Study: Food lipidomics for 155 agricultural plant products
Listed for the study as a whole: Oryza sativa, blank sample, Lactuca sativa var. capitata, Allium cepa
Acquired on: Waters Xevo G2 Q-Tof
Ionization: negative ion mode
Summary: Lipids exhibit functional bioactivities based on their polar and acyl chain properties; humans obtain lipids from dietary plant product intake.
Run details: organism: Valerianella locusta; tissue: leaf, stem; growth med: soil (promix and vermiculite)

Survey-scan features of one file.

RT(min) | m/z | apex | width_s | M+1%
0.23 | 146.967 | 1.3e3 | 1 | -
0.23 | 162.941 | 1.2e3 | 3 | -
0.24 | 607.171 | 1.0e4 | 7 | -
0.24 | 341.110 | 3.8e3 | 5 | 11
0.24 | 493.283 | 3.4e3 | 3 | 20
0.24 | 299.079 | 2.8e3 | 7 | -
0.27 | 159.030 | 8.3e4 | 9 | 7
0.27 | 459.189 | 4.2e4 | 7 | 25
0.27 | 173.009 | 3.0e4 | 7 | -
0.27 | 491.216 | 2.5e4 | 8 | -
0.27 | 637.217 | 2.4e4 | 8 | 34
0.27 | 411.168 | 2.4e4 | 9 | 22
0.27 | 142.999 | 1.9e4 | 7 | -
0.27 | 619.227 | 1.8e4 | 9 | -
0.27 | 141.019 | 1.2e4 | 9 | -
0.27 | 635.213 | 1.2e4 | 9 | -
0.27 | 112.988 | 9.9e3 | 7 | -
0.27 | 111.009 | 8.7e3 | 6 | -
0.27 | 441.180 | 8.6e3 | 9 | -
0.27 | 665.232 | 7.7e3 | 7 | -
0.27 | 621.230 | 7.0e3 | 9 | -
0.27 | 617.212 | 7.0e3 | 10 | -
0.27 | 519.213 | 6.7e3 | 9 | -
0.27 | 129.019 | 6.6e3 | 7 | -
0.27 | 345.158 | 5.7e3 | 6 | -
0.27 | 521.192 | 5.6e3 | 7 | -
0.27 | 795.239 | 5.2e3 | 10 | 63
0.27 | 175.025 | 4.6e3 | 7 | -
0.27 | 177.041 | 4.5e3 | 6 | -
0.27 | 113.024 | 4.0e3 | 10 | -
0.27 | 681.233 | 3.9e3 | 6 | -
0.27 | 623.236 | 3.9e3 | 6 | 29
0.27 | 682.224 | 3.5e3 | 10 | -
0.27 | 179.057 | 2.0e3 | 7 | -
0.27 | 683.241 | 2.0e3 | 10 | -
0.27 | 593.158 | 1.8e3 | 5 | -
0.27 | 781.258 | 1.7e3 | 8 | -
0.27 | 476.192 | 1.6e3 | 6 | -
0.27 | 163.061 | 1.5e3 | 6 | -
0.27 | 577.199 | 1.0e3 | 5 | -
